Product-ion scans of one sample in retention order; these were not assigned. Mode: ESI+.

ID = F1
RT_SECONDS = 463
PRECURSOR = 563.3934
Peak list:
[563.3871,999];
[207.1375,812];
[267.1522,559];
[251.1268,471];
[265.2509,420];
[283.2657,305];
[249.1519,248];
[298.1349,226];
[165.0922,223];
[207.1018,176];
[547.5102,139];
[247.2415,139];
[208.1339,133];
[266.1422,129]
END

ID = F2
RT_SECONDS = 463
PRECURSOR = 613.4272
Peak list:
[613.4211,999];
[317.1814,392];
[611.3896,299];
[611.4379,289];
[249.2298,257];
[369.3050,242];
[427.3095,205];
[610.4594,205];
[427.3657,190];
[317.1556,183];
[299.2628,178];
[293.1646,175];
[95.0508,170];
[427.1418,170]
END

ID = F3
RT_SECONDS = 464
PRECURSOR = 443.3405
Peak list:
[427.3571,999];
[441.3245,602];
[443.3405,533];
[409.3343,215];
[191.0987,156];
[425.3376,150];
[287.1944,143];
[427.2889,136];
[400.3216,125];
[175.1100,120];
[247.2325,120];
[441.4193,118];
[399.3032,108];
[233.1888,98]
END

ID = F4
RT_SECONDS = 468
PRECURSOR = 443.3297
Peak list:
[443.3317,999];
[159.1212,181];
[427.3414,156];
[441.3358,150];
[153.0632,138];
[173.0953,135];
[209.1225,133];
[187.1393,126];
[425.3633,124];
[410.3517,121];
[441.3739,121];
[109.1001,114];
[251.1728,114];
[133.1091,112]
END

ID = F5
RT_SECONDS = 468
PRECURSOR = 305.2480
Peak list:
[303.2257,999];
[289.1454,790]
END

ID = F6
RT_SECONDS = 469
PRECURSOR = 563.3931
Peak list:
[207.1371,999];
[563.3879,845];
[267.1587,599];
[251.1268,587];
[561.3829,558];
[207.0966,364];
[249.1462,291];
[298.1367,247];
[266.1498,223];
[265.2586,181];
[207.0653,174];
[560.5281,162];
[208.1344,161];
[252.1320,158]
END

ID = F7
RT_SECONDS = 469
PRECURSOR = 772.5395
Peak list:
[184.0717,999];
[754.5306,276];
[755.5376,110];
[337.0989,78];
[769.5467,72];
[770.6002,71];
[772.5408,68];
[769.5925,59];
[768.5916,55];
[185.0747,50];
[757.5345,50];
[756.5379,46];
[770.5450,45];
[535.3703,42]
END

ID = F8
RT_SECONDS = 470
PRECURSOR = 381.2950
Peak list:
[363.3227,999];
[111.1159,613];
[241.2408,500];
[179.1809,460];
[249.9273,386];
[269.1321,340];
[379.3007,340];
[365.3138,333];
[342.2136,320];
[203.0023,300];
[329.2458,293];
[203.0260,280];
[379.2623,240];
[92.9673,220]
END

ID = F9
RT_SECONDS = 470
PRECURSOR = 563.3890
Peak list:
[207.1352,999];
[267.1531,331];
[298.1401,309];
[251.1255,242];
[207.1056,217];
[411.3563,134];
[235.1349,119];
[561.3717,115];
[208.1336,107];
[233.1125,76];
[560.3641,75];
[249.1440,70];
[265.2571,70];
[208.1145,68]
END

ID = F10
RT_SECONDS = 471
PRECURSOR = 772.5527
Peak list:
[184.0698,999];
[754.5221,352];
[755.5277,158];
[769.5338,83];
[770.5649,72];
[437.2336,66];
[752.5593,58];
[337.1107,56];
[237.1479,52];
[457.3240,52];
[236.1551,51];
[769.6004,48];
[449.3323,44];
[436.2582,43]
END

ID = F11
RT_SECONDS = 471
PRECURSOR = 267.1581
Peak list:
[99.0774,999];
[108.0890,910];
[265.2608,805];
[233.1912,790];
[247.2378,671];
[129.1246,507];
[248.2464,388]
END

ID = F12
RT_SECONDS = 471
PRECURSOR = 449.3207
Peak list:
[449.3246,999];
[303.2271,177];
[447.3583,60];
[447.3204,45];
[431.3297,44];
[447.2766,32];
[167.0694,31];
[305.2349,29];
[369.3245,29];
[99.0353,26];
[151.1140,26];
[429.3286,25];
[430.3977,25];
[353.2861,24]
END

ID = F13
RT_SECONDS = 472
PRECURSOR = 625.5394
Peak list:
[625.5451,999];
[623.4562,211];
[383.3273,195];
[365.3192,156];
[115.0847,117];
[439.3773,115];
[384.3260,105];
[623.4075,100];
[320.2944,93];
[366.3077,88];
[97.1007,86];
[366.2804,86];
[335.2173,78];
[357.3214,75]
END

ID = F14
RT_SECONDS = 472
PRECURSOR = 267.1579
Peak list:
[85.1047,999];
[249.1125,627];
[209.1253,604];
[173.1345,592];
[265.1969,581];
[151.1497,557];
[249.0216,209];
[211.0851,186]
END

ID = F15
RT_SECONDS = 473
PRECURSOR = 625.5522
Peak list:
[625.5439,999];
[365.3156,215];
[383.3240,179];
[366.3120,136];
[115.0806,123];
[439.3510,101];
[622.0239,85];
[623.3552,85];
[347.3186,68];
[112.1221,64];
[366.2390,61];
[608.5146,60];
[116.0877,59];
[203.1411,59]
END

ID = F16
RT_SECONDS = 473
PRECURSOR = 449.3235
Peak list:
[449.3182,999];
[303.2338,207];
[432.2722,140];
[447.3694,132];
[100.0433,117];
[196.1248,113];
[203.1247,110];
[174.1351,98];
[155.1071,97];
[447.1929,95];
[430.2368,91];
[273.2642,86];
[193.1666,83];
[315.3107,81]
END

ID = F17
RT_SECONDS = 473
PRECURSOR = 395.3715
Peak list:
[159.1217,999];
[173.1378,656];
[145.0981,587];
[213.1590,572];
[393.3496,572];
[269.2287,488];
[380.3256,488];
[241.2058,480];
[121.1007,465];
[133.0777,458];
[281.2355,458];
[189.0960,442];
[132.1052,427];
[207.2152,419]
END

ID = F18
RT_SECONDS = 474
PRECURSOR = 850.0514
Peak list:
[808.0026,999];
[807.9496,390];
[808.0589,216];
[675.9709,199];
[847.5591,173];
[809.0205,151];
[451.9607,148];
[359.9397,133];
[299.9282,131];
[293.2062,129];
[411.9251,124];
[678.5192,123];
[365.1325,115];
[537.3781,104]
END

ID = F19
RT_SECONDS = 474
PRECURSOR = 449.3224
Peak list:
[449.3257,999];
[447.3514,238];
[303.2264,201];
[447.3084,131];
[304.2353,115];
[430.2983,104];
[167.1197,83];
[167.0658,70];
[386.3493,68];
[96.0350,67];
[429.3359,67];
[249.1960,60];
[413.3286,59];
[293.1894,58]
END

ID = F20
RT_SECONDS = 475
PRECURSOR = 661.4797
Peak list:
[175.1294,999];
[659.4605,930];
[659.5098,841];
[659.4077,710];
[365.1396,696];
[449.3327,558];
[658.4540,517];
[365.1175,496];
[645.4528,496];
[253.1849,489];
[279.2384,489];
[307.1861,482];
[271.2409,469];
[563.2939,469]
END

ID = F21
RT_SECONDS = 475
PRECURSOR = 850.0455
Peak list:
[807.9888,999];
[850.0553,336];
[175.9915,140];
[809.0054,139];
[808.9696,121];
[583.9706,108];
[676.0039,105];
[807.9030,97];
[847.6106,89];
[236.2515,85];
[337.2084,85];
[657.4069,83];
[523.9290,80];
[244.9231,78]
END

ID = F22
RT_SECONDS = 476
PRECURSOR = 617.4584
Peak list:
[617.4513,999];
[615.4493,423];
[615.4187,388];
[317.1770,212];
[597.4109,166];
[118.0871,147];
[411.3703,145];
[235.1382,144];
[600.2936,127];
[262.2157,123];
[291.1979,123];
[319.1680,117];
[115.0779,116];
[427.3418,116]
END

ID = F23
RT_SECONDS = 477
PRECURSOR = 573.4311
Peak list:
[573.4322,999];
[337.0895,113];
[455.3428,93];
[267.1979,88];
[365.1407,82];
[199.1513,72];
[555.4310,69];
[304.1790,68];
[311.2483,65];
[170.1185,64];
[283.2669,58];
[571.3952,56];
[199.1345,55];
[290.2079,55]
END

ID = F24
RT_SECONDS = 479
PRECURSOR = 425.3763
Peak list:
[425.3721,999];
[311.0981,773];
[109.0983,744];
[243.2204,656];
[123.0785,642];
[180.9981,627];
[169.1032,605];
[255.2085,561];
[125.1229,525];
[237.1280,510];
[242.2000,503];
[423.3073,503];
[135.1149,496];
[312.2432,496]
END

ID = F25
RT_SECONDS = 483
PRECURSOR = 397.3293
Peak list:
[397.3259,999];
[395.3463,119];
[145.1008,86];
[239.1808,74];
[183.1074,73];
[395.3706,72];
[81.0736,71];
[301.2910,64];
[81.0518,61];
[271.1892,58];
[213.1464,54];
[380.3115,54];
[167.0924,53];
[395.2585,48]
END

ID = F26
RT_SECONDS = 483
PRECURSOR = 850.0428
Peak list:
[808.0057,999];
[505.3209,229];
[675.9797,210];
[507.3400,201];
[471.9658,191];
[848.4683,178];
[657.9129,176];
[846.5715,174];
[505.3719,170];
[847.5623,155];
[319.9541,153];
[506.3280,149];
[506.3553,147];
[263.1237,143]
END

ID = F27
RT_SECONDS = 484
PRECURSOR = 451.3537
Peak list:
[201.1622,999];
[449.3115,945];
[177.1688,935];
[215.1794,865];
[201.1482,757];
[187.1519,633];
[217.1932,579];
[239.1779,559];
[203.1802,549];
[253.2007,544];
[391.3404,470];
[449.3466,430];
[203.1671,425];
[101.0603,415]
END

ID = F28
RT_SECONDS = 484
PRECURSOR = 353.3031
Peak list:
[331.2784,999];
[351.2074,950];
[99.0644,841];
[113.1303,841];
[241.0215,719];
[335.3067,633];
[235.1862,597];
[312.1925,585];
[332.3057,536];
[314.2758,524];
[269.2956,500];
[336.3294,500];
[229.0681,475];
[334.2686,427]
END

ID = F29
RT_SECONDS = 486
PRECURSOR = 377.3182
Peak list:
[377.3131,999];
[159.1141,163];
[157.0907,144];
[252.1710,115];
[251.1812,106];
[293.2256,92];
[249.1660,82];
[126.1360,78];
[171.1056,78];
[172.0830,78];
[195.1200,78];
[337.0978,77];
[111.1119,73];
[294.2053,72]
END

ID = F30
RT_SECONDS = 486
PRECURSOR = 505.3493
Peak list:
[461.3190,999];
[457.3276,757];
[227.1639,747];
[365.3406,652];
[207.1090,641];
[249.1062,631];
[278.2085,621];
[483.2711,599];
[468.3667,589];
[295.2068,568];
[154.0516,558];
[503.4078,558];
[175.0985,536];
[193.1051,526]
END

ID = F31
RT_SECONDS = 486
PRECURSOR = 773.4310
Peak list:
[459.3213,999];
[460.3202,355];
[337.1039,257];
[184.0743,105];
[773.4395,96];
[461.3340,55];
[770.5978,54];
[338.0735,45];
[338.1049,43];
[771.4911,43];
[770.5161,42];
[337.0387,41];
[459.1931,40];
[476.3608,38]
END

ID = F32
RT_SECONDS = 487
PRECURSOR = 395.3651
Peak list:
[393.3234,999];
[173.1316,641];
[109.1059,534];
[159.1174,452];
[313.2645,434];
[100.0809,414];
[177.1651,414];
[251.1522,414];
[201.0975,377];
[221.2239,377];
[91.0478,371];
[379.2630,352];
[117.0678,346];
[378.3237,346]
END

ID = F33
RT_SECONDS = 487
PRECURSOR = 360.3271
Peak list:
[163.0775,999];
[344.2888,369];
[206.1569,352];
[123.1073,340];
[164.0828,307];
[122.0978,290];
[239.2362,285];
[175.1114,262];
[340.2080,251]
END

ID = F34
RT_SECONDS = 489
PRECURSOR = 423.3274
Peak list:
[423.3248,999];
[249.1656,111];
[405.3736,74];
[241.1225,61];
[239.1674,56];
[405.3328,54];
[95.0912,53];
[263.2397,52];
[244.1897,51];
[421.3081,49];
[95.0472,48];
[186.1371,47];
[205.1843,47];
[275.2382,47]
END

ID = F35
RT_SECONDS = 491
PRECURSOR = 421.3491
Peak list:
[285.2246,999];
[257.1436,987];
[243.2110,928];
[229.1948,893];
[230.1978,870];
[352.2642,870];
[419.3076,811];
[163.1487,799];
[192.1189,799];
[205.2013,775];
[359.1981,775];
[198.1474,740];
[149.1272,729];
[323.2440,729]
END

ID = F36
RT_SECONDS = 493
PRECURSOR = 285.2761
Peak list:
[285.2736,999];
[165.0498,260];
[89.0615,228];
[103.0785,228];
[240.2282,197];
[187.1732,194];
[95.0843,159];
[131.1065,159];
[117.0867,112]
END

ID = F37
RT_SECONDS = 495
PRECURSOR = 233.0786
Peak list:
[233.0720,999];
[233.1213,173];
[232.9730,101];
[233.1861,38]
END

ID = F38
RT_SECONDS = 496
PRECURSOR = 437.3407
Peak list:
[437.3444,999];
[123.1198,266];
[435.3136,211];
[159.1264,201];
[191.1725,176];
[219.1312,168];
[247.1555,168];
[165.9846,156];
[149.1142,151];
[177.1246,146];
[204.1864,141];
[298.1055,133];
[229.1613,125];
[241.2221,125]
END

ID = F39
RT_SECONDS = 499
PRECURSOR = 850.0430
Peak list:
[807.9960,999];
[850.0524,438];
[846.5936,224];
[675.9879,222];
[440.3516,214];
[847.5505,212];
[809.0389,203];
[299.9285,193];
[809.9973,188];
[808.9965,174];
[439.3349,168];
[533.3456,153];
[299.2584,144];
[675.9479,144]
END

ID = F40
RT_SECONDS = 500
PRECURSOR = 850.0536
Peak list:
[850.0504,999];
[808.0091,991];
[809.0026,339];
[533.3743,303];
[807.8513,266];
[847.5873,266];
[151.1181,263];
[675.9884,261];
[370.2458,222];
[186.0779,214];
[259.2093,211];
[807.9077,211];
[467.3450,188];
[847.5263,185]
END

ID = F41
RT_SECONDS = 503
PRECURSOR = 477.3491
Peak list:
[477.3525,999];
[475.3385,61];
[439.3066,58];
[207.1372,31];
[95.0481,29];
[219.0894,28];
[213.1738,27];
[280.1724,26];
[474.8639,25];
[209.1161,24];
[472.9977,24];
[291.2073,22];
[437.3073,22];
[269.2035,21]
END

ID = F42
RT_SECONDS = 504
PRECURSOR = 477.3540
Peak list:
[312.1685,999];
[111.1159,955];
[272.2339,927];
[193.1412,854];
[143.1091,782];
[225.0408,782];
[335.1549,782];
[461.4330,782];
[243.2154,767];
[346.2144,738];
[432.3243,738];
[475.3298,738];
[124.9217,695];
[320.1879,695]
END

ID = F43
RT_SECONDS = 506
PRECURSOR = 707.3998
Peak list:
[707.4006,999];
[365.1357,852];
[337.1081,460];
[338.1035,251];
[705.5200,240];
[233.0815,210];
[175.1303,207];
[309.2288,198];
[366.1348,187];
[705.4226,168];
[705.4587,166];
[550.4583,163];
[567.3849,163];
[704.4796,163]
END

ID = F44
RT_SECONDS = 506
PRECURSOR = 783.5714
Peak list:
[175.1376,999];
[413.2595,900];
[393.2997,825];
[184.0691,741];
[781.5568,691];
[233.1695,457];
[447.3319,437];
[413.2212,407];
[394.3030,398];
[601.4389,398];
[425.3062,383];
[732.5801,383];
[140.1478,378];
[193.1092,368]
END

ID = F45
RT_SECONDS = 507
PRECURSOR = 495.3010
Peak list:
[495.3000,999];
[99.0845,198];
[129.0750,198];
[493.3808,198];
[477.3727,177];
[493.4272,177];
[121.1026,174];
[236.1602,174];
[493.2527,145];
[99.0429,137];
[230.1492,131];
[161.1354,123];
[396.3335,123];
[109.0383,121]
END

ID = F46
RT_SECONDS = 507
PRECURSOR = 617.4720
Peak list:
[617.4697,999];
[615.4600,387];
[319.2196,146];
[317.1847,105];
[318.2143,84];
[614.4570,81];
[321.2273,71];
[165.0825,70];
[335.1746,70];
[225.1007,69];
[614.3597,68];
[600.5044,68];
[335.2215,67];
[191.1071,64]
END

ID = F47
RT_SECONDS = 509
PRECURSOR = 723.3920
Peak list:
[723.3925,999];
[236.1522,160];
[721.4579,148];
[667.3184,124];
[721.4097,101];
[115.0758,90];
[472.3782,88];
[706.5432,88];
[337.1038,87];
[611.2538,76];
[327.0909,73];
[285.2394,72];
[187.0979,71];
[720.5116,71]
END

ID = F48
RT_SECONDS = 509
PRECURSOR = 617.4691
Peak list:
[617.4681,999];
[615.4632,253];
[335.2175,123];
[597.4654,102];
[319.2218,97];
[614.4457,97];
[335.1817,92];
[614.4847,80];
[615.3454,69];
[320.2369,66];
[262.1938,64];
[249.1186,59];
[249.0971,57];
[190.8991,54]
END

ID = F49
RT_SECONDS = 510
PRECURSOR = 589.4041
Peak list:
[589.4044,999];
[352.2527,209];
[117.0941,173];
[334.2438,148];
[333.1679,135];
[587.3862,122];
[573.4742,111];
[587.3407,95];
[321.1741,94];
[416.3053,93];
[239.1650,90];
[215.1778,89];
[297.2502,89];
[586.4435,73]
END

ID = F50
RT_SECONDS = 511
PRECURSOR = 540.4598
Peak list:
[540.4540,999];
[109.0985,234];
[261.1519,221];
[95.0889,205];
[281.2941,194];
[479.3896,170];
[133.1042,162];
[184.1088,154];
[283.2959,148];
[285.1955,145];
[123.1122,143];
[156.0943,143];
[397.3351,143];
[522.4468,143]
END

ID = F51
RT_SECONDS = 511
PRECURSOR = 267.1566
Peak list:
[249.1521,999];
[139.1145,694];
[249.1239,473]
END

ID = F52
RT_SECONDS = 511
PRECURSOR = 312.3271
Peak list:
[312.3248,999];
[275.2101,184];
[185.1305,159];
[211.1736,127];
[193.1525,112];
[83.0502,89];
[255.1098,85];
[296.2627,85];
[293.1827,49];
[265.8626,21]
END

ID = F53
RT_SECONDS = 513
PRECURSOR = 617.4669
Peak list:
[617.4594,999];
[615.4441,736];
[319.2276,390];
[427.3546,310];
[615.3923,258];
[183.0986,190];
[615.3353,162];
[429.3506,156];
[614.4270,151];
[409.3319,127];
[320.2211,118];
[321.2315,115];
[335.2033,109];
[428.3635,105]
END

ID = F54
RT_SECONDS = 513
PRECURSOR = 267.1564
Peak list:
[267.1554,999];
[137.1282,116];
[143.1178,65];
[251.1826,65];
[249.1321,63]
END

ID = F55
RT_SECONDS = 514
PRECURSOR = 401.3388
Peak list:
[275.2802,999];
[399.3034,553];
[276.2655,429];
[383.3239,407];
[384.3188,300];
[123.0936,261];
[135.1202,257];
[94.0711,253];
[127.0832,249];
[174.1278,240];
[245.1608,232];
[95.0879,227];
[163.0789,223];
[165.1630,223]
END

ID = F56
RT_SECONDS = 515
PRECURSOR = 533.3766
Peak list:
[533.3793,999];
[531.3788,56];
[530.3613,51];
[325.2018,45];
[97.0992,40];
[374.3116,36];
[123.0611,32];
[426.3276,31];
[211.1294,31];
[429.4852,31];
[149.0195,30];
[255.2320,30];
[261.1656,30];
[531.4189,30]
END

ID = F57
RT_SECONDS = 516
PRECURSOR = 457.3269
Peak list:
[454.3642,999];
[437.3729,901];
[406.3635,687];
[419.3541,488];
[436.3876,437];
[455.3457,427];
[455.3762,413];
[201.0864,409];
[455.2389,381];
[202.0888,302];
[406.3336,297];
[394.3777,283];
[248.2044,269];
[418.3591,269]
END

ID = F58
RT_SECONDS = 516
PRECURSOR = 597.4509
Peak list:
[423.3636,999];
[424.3622,460];
[595.4487,193];
[424.2921,178];
[425.3719,145];
[595.3703,129];
[121.0985,124];
[297.2413,114];
[455.3435,103];
[135.1190,100];
[231.1633,99];
[207.1356,96];
[125.0647,91];
[577.4289,91]
END

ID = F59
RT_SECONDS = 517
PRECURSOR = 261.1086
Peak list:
[261.1066,999];
[243.2167,91]
END

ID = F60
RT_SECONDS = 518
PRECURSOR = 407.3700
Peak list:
[407.3676,999];
[217.1976,446];
[283.2380,335];
[203.1812,265];
[199.1563,255];
[171.0644,251];
[178.1673,218];
[405.3419,218];
[164.1504,201];
[81.0474,198];
[95.0873,194];
[173.1345,194];
[309.2046,194];
[405.2839,191]
END

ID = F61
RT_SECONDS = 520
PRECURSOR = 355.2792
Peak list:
[355.2822,999];
[283.2588,149];
[254.1693,127];
[353.2078,104];
[353.2616,97];
[275.2766,91];
[199.0563,78];
[171.1295,73];
[136.0344,37]
END

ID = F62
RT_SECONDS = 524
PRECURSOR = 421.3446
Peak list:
[217.1598,999];
[421.3402,917];
[218.1595,154];
[175.1407,152];
[191.1738,136];
[231.1699,130];
[96.0872,110];
[243.1784,104];
[404.3399,93];
[138.1272,90];
[95.0816,86];
[225.1295,86];
[149.0266,85];
[176.1556,85]
END

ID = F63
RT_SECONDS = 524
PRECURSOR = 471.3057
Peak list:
[215.1037,999];
[469.3702,422];
[451.3344,344];
[106.0548,310];
[179.1681,296];
[105.0360,291];
[214.1377,281];
[137.1315,271];
[468.3797,271];
[453.4639,262];
[393.4017,252];
[127.1496,247];
[196.1231,242];
[411.3522,223]
END

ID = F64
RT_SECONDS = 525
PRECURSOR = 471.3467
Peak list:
[215.1026,999];
[234.1192,627];
[469.3703,603];
[453.4091,586];
[178.1654,462];
[413.3405,446];
[198.2158,438];
[363.0246,429];
[287.1825,388];
[327.2104,388];
[215.0727,380];
[283.2293,380];
[233.1040,372];
[217.1175,355]
END

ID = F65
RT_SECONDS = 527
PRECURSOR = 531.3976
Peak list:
[531.4000,999];
[275.1537,941];
[383.3240,202];
[127.0691,126];
[250.1778,125];
[261.1334,107];
[217.1620,103];
[276.1504,102];
[183.1368,100];
[287.1977,92];
[216.1208,90];
[240.0977,90];
[196.1738,89];
[309.2862,89]
END

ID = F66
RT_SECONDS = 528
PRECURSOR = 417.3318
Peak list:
[417.3301,999];
[415.3128,557];
[245.2290,333];
[415.2501,319];
[111.1155,306];
[399.3351,237];
[415.1909,201];
[275.1733,123];
[397.3023,78]
END

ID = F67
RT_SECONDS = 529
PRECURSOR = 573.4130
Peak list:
[319.1902,999];
[317.1684,688];
[571.3986,443];
[315.1515,216];
[397.3364,208];
[337.0809,192];
[318.1549,178];
[295.2168,176];
[317.1215,164];
[570.4427,162];
[147.1177,146];
[355.2160,142];
[189.1294,134];
[294.1784,127]
END

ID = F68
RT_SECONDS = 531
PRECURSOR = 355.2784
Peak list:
[193.0904,999];
[113.1250,908];
[187.1311,908];
[278.2171,745];
[187.1526,690];
[321.2855,381];
[76.9744,345]
END

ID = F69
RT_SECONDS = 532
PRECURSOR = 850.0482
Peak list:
[808.0001,999];
[850.0480,463];
[807.9083,241];
[809.0027,241];
[249.0962,188];
[847.6353,184];
[675.9661,172];
[847.5834,163];
[337.1051,161];
[505.3680,157];
[543.9543,149];
[226.0985,138];
[388.0172,132];
[283.2462,130]
END

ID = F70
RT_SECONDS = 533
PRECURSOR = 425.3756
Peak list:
[425.3712,999];
[163.1516,895];
[407.2331,853];
[121.0688,822];
[141.1508,718];
[192.1987,708];
[111.0436,697];
[339.2659,697];
[423.2556,697];
[423.3212,645];
[122.0519,593];
[205.1969,593];
[217.1988,572];
[111.1170,562]
END

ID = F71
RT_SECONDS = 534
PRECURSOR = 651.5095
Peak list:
[337.1020,999];
[651.5149,612];
[649.4966,244];
[649.4290,125];
[338.1096,124];
[648.4357,107];
[337.0458,105];
[648.4612,87];
[177.1229,78];
[408.3861,73];
[196.1155,70];
[632.4774,66];
[337.2213,63];
[409.2999,58]
END

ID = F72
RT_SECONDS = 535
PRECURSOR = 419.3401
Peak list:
[419.3453,999];
[267.1790,149];
[173.1312,134];
[218.1596,129];
[310.2075,129];
[122.8655,127];
[121.0966,124];
[241.1104,114];
[417.1547,99];
[246.1996,94];
[266.1104,77];
[364.1651,75];
[417.3842,72];
[159.1148,65]
END

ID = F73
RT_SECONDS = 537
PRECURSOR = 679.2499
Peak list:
[365.1347,999];
[337.1020,627];
[366.1364,288];
[663.4401,237];
[439.1889,208];
[676.5056,172];
[677.4799,151];
[495.2588,139];
[551.3365,134];
[383.1367,121];
[675.4460,110];
[664.4120,101];
[377.3475,98];
[677.4043,93]
END

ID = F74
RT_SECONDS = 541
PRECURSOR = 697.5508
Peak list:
[697.5587,999];
[695.5379,270];
[117.0892,200];
[389.2482,113];
[695.4767,95];
[101.0948,89];
[233.1799,84];
[447.2780,79];
[175.1361,75];
[244.1558,65];
[264.1870,60];
[679.6075,58];
[467.3031,56];
[496.3105,53]
END

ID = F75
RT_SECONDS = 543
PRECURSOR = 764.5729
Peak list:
[764.5639,999];
[236.1506,327];
[750.5690,178];
[748.5675,135];
[381.2702,133];
[762.4921,129];
[746.5483,123];
[746.5999,113];
[337.0992,100];
[573.4910,89];
[748.4725,89];
[486.3550,87];
[120.9420,86];
[447.2878,86]
END

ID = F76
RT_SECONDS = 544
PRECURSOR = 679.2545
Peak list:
[365.1326,999];
[337.1012,612];
[366.1382,258];
[677.4850,254];
[677.5473,239];
[677.4049,103];
[677.3069,87];
[378.3148,66];
[291.3562,64];
[676.4993,64];
[193.1244,64];
[151.0775,62];
[399.3027,62];
[337.2774,60]
END

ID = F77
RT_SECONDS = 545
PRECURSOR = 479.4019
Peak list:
[179.1431,999];
[197.1512,774];
[215.1612,754];
[479.4061,702];
[265.2484,541];
[180.1472,490];
[283.2525,485];
[137.1131,309];
[162.1301,309];
[153.1247,289];
[179.0969,289];
[161.1309,285];
[225.2125,281];
[161.0645,261]
END

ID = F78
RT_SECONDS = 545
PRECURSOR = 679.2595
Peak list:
[365.1306,999];
[337.1032,372];
[677.5215,280];
[366.1399,137];
[676.5150,80];
[337.0346,65];
[119.0884,58];
[199.1696,54];
[505.3542,53];
[635.4206,49];
[677.3365,48];
[675.4949,47];
[233.0766,43];
[243.1090,43]
END

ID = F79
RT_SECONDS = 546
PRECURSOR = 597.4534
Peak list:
[597.4538,999];
[317.2086,218];
[295.1915,138];
[259.1695,126];
[595.4558,111];
[317.1642,104];
[595.4189,84];
[423.3647,81];
[263.2483,77];
[205.1850,61];
[319.2192,59];
[277.1800,58];
[302.2135,56];
[297.2052,55]
END

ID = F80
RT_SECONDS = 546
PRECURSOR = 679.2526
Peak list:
[365.1315,999];
[337.1009,452];
[677.5241,310];
[365.0908,249];
[366.1403,238];
[366.1067,134];
[338.1018,109];
[233.1709,98];
[338.0679,84];
[335.1277,72];
[327.2871,65];
[399.3078,65];
[676.3430,64];
[228.1980,62]
END

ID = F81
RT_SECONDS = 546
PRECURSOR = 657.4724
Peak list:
[401.2302,999];
[657.4730,826];
[402.2304,216];
[654.5257,201];
[655.4978,172];
[411.3633,116];
[655.6149,86];
[285.1900,83];
[655.3357,78];
[142.0901,73];
[173.0933,69];
[205.1967,67];
[320.0502,64];
[654.5708,63]
END

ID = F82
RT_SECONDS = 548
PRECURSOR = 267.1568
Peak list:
[265.1361,999];
[250.1482,624];
[233.0045,409];
[249.1429,386]
END

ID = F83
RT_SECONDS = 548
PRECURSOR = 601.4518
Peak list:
[317.1727,999];
[599.4729,336];
[411.3536,229];
[318.1758,215];
[319.2171,141];
[412.3725,107];
[203.1475,97];
[412.3422,96];
[365.1185,95];
[317.1188,90];
[599.3777,90];
[212.0657,81];
[441.3128,81];
[321.2323,80]
END

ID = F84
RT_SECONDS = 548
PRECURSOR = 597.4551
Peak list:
[411.3501,999];
[295.1918,581];
[195.0999,549];
[297.2444,393];
[317.1689,360];
[173.0892,356];
[411.3841,356];
[319.2160,332];
[171.1073,323];
[295.1635,291];
[594.4964,291];
[165.0831,258];
[379.3994,258];
[83.0651,250]
END

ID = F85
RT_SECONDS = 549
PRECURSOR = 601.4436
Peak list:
[411.3602,999];
[412.3556,269];
[317.1737,230];
[599.4789,127];
[413.3622,100];
[411.2882,93];
[599.4208,81];
[318.1758,74];
[319.2261,57];
[347.2007,54];
[598.4453,40];
[345.2095,39];
[304.2350,38];
[414.3564,35]
END

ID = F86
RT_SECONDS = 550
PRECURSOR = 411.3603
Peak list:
[411.3572,999];
[148.0656,59];
[175.0982,56];
[313.2772,50];
[409.3362,50];
[147.0583,45];
[393.3691,43];
[409.3597,43];
[376.3857,42];
[157.1037,40];
[176.0989,40];
[207.1208,40];
[409.1503,40];
[409.3831,39]
END

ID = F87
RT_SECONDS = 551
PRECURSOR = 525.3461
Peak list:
[234.0793,999];
[337.3286,968];
[523.4584,937];
[207.2167,861];
[192.1468,845];
[335.3380,830];
[167.0849,814];
[523.4165,799];
[215.1381,784];
[237.1423,784];
[395.2757,768];
[337.0989,737];
[180.1457,722];
[243.1423,691]
END

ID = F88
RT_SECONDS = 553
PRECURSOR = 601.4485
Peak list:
[317.1714,999];
[601.4500,739];
[411.3563,337];
[599.3987,301];
[318.1769,260];
[412.3772,164];
[599.4448,156];
[323.2546,132];
[317.1096,129];
[412.3529,129];
[319.1666,127];
[599.4706,120];
[331.2615,106];
[316.1586,100]
END

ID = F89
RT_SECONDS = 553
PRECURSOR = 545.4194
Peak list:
[233.1120,999];
[263.1331,559];
[337.0998,415];
[231.0898,383];
[299.2620,364];
[365.1400,352];
[543.4044,339];
[316.2535,333];
[362.2396,333];
[233.0766,320];
[229.1963,308];
[280.2767,302];
[282.2588,302];
[298.2310,302]
END

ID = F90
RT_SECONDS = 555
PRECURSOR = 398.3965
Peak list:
[396.3673,999];
[398.3986,865];
[133.0483,333];
[179.1362,252];
[157.0990,235];
[243.2048,227];
[288.2765,223];
[262.1534,215];
[207.1984,211];
[172.1049,203];
[202.1286,195];
[257.1945,191];
[396.2311,191];
[111.1172,183]
END

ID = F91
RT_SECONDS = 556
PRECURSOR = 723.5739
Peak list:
[723.5712,999];
[721.5542,197];
[262.2484,103];
[708.5568,95];
[236.1373,55];
[548.4825,55];
[546.5333,44];
[721.4567,42];
[544.5183,40];
[225.0401,38];
[254.1130,38];
[720.5413,37];
[277.2133,37];
[307.2630,37]
END

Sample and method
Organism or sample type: Homo sapiens
MS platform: maXis
Material: skin swab
Extract: 80% methanol
Treatment: decomposition of donor body outdoors
Clinical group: deceased
Method: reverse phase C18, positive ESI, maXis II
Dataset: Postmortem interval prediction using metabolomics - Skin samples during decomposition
